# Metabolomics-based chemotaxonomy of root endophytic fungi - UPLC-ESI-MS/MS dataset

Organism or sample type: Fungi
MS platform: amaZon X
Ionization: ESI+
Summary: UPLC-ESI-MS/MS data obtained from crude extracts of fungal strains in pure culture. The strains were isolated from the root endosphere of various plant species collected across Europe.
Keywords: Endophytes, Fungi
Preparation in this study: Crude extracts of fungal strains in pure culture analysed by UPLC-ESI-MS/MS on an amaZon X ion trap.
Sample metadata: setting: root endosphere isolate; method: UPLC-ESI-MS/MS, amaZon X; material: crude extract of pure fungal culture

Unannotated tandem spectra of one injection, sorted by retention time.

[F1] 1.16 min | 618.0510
207.9907/5;231.9904/4;304.8032/4;329.9800/5;331.9060/10
333.9381/100;334.9870/55;335.7617/20;335.9596/29;336.1783/8
336.9333/23;384.8655/5;461.9430/6;472.2867/10;501.0855/15
503.1156/7;505.0598/6;530.1904/6;534.0389/5;537.0541/8
558.0219/9;566.3649/7;571.2717/4;572.0534/7;573.0377/5
594.2799/5;596.3033/11;612.3950/6

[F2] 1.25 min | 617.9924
172.0219/7;211.8996/7;251.9541/7;271.1491/8;271.8970/5
315.7899/14;331.9763/11;333.9658/100;334.9408/32;335.9392/55
336.8448/12;352.7411/6;353.3380/6;360.1746/12;374.0532/6
388.8660/9;440.3050/8;471.9913/12;475.1474/7;501.1752/8
526.1157/7;542.0850/8;568.4597/6;570.0197/11;579.8804/9
590.6154/8;594.4282/6;598.4915/6

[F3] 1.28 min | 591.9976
222.0080/9;225.9903/10;231.9905/11;237.8961/26;238.8970/6
251.9129/20;269.8971/15;289.9905/13;294.9443/8;311.1784/7
331.9180/11;332.0977/13;333.9963/100;335.0613/54;336.0251/54
337.0049/7;384.7462/10;397.3040/19;488.1470/8;503.2994/9
504.9903/7;531.8035/17;544.9290/17;548.9275/6;555.9744/10
573.5295/9;573.6838/7;574.1403/11

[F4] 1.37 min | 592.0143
209.7716/8;228.8342/15;238.8652/9;240.9591/11;256.7408/14
277.9062/20;308.0752/38;309.1451/9;315.9280/21;331.8055/16
331.9550/12;333.0579/13;333.9974/100;334.9779/47;336.0101/71
353.1219/31;357.4044/11;387.1904/13;387.9931/9;437.9241/16
458.9594/35;472.8973/9;546.1161/22;549.1157/15;558.5536/32
564.9290/11;567.7415/16;572.1794/11

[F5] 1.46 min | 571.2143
288.7407/26;409.1781/13;422.8716/40;435.8030/19;450.8904/88
450.9798/17;451.9272/18;464.8352/16;465.0000/21;470.2577/18
473.9592/14;479.4281/16;482.8298/22;483.0784/17;483.9921/23
505.9905/16;508.9179/57;509.9716/19;522.2101/14;526.1138/17
526.8943/100;527.0980/46;527.9335/46;529.0259/13;534.0215/17
535.3346/18;550.9062/13;553.1163/19

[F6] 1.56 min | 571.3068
287.3103/47;290.9281/44;292.1785/19;304.6807/14;402.9272/16
408.8346/12;422.7105/17;442.8667/18;450.8983/100;451.8601/24
452.0370/22;453.0214/14;464.8682/32;465.9123/47;482.8831/35
490.9908/29;509.0050/86;509.9875/35;518.0533/26;526.8450/83
527.0337/70;527.9830/29;530.0841/19;536.8029/13;543.8483/15
543.9936/12;552.0222/14;553.7417/23

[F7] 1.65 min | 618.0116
231.9904/8;235.8659/9;256.7371/6;278.8032/6;288.9485/6
332.0665/18;334.0033/100;334.9265/81;335.9786/76;351.8975/7
357.4258/8;361.1210/7;372.0845/11;385.2867/7;406.9594/22
460.2061/7;461.9999/14;472.1800/16;492.2638/6;504.0220/6
518.1045/10;531.2419/7;536.2096/9;539.0225/5;542.9907/12
559.1787/8;599.2418/8;600.9282/6

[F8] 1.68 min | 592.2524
224.9592/9;231.9278/12;235.8968/15;237.8087/25;240.0218/9
249.9280/11;263.9141/19;269.8877/19;320.9911/14;331.9780/36
332.9601/8;333.9372/100;335.0062/41;335.9629/92;336.9911/30
353.7901/9;356.9312/14;358.8036/7;385.1159/9;401.8342/9
441.8657/17;524.8345/11;554.0215/8;561.8657/7;568.3970/15
572.0266/10;573.2721/10;589.5800/10

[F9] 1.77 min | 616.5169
251.9598/6;283.8937/5;297.8657/6;316.0846/7;331.9346/13
332.9843/15;333.9446/100;334.9198/31;335.1152/6;336.1503/7
358.7721/5;359.7404/6;368.0536/7;370.8351/9;377.4283/8
470.4608/6;503.1654/8;517.1791/5;524.0130/5;525.7721/5
531.1802/11;542.8656/6;545.1487/5;554.0530/6;556.1781/5
557.6890/9;568.3030/8;597.2900/8

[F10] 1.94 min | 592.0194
173.9904/9;213.2406/12;216.0559/12;237.8687/9;249.8343/16
259.8966/9;275.9279/11;276.9232/18;277.9281/17;308.7112/11
326.0546/13;329.8970/9;331.8969/13;334.0081/100;334.9254/41
335.9625/56;337.0219/11;347.8024/12;355.4325/14;356.3654/9
373.8973/9;385.1225/18;386.8039/12;387.4627/9;525.8029/14
559.3970/16;563.0845/19;583.7101/13

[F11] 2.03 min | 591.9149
223.9594/7;235.8657/6;240.9587/6;249.8345/16;265.8656/8
277.9593/11;279.8658/13;305.9958/21;331.9710/36;333.9798/100
334.8931/30;335.2164/15;336.0333/49;337.9280/11;353.7078/9
367.7972/6;385.1260/11;450.8992/14;457.0643/16;509.9902/7
530.1591/8;532.2104/10;543.1155/8;543.9903/9;545.0735/7
553.6786/12;563.0262/7;573.4824/7

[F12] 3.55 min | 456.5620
144.0504/6;146.9928/24;157.9551/14;208.9622/14;217.9007/15
239.9591/7;249.8032/7;284.8492/8;296.0618/8;296.8967/10
300.1594/13;300.8654/11;320.8972/6;323.9320/8;326.9910/100
354.0221/8;359.9349/9;362.9903/6;363.2157/6;369.7720/12
398.6796/13;408.9279/9;409.9279/10;420.2405/10;424.2418/13
436.3011/7;438.9592/36;442.4289/10
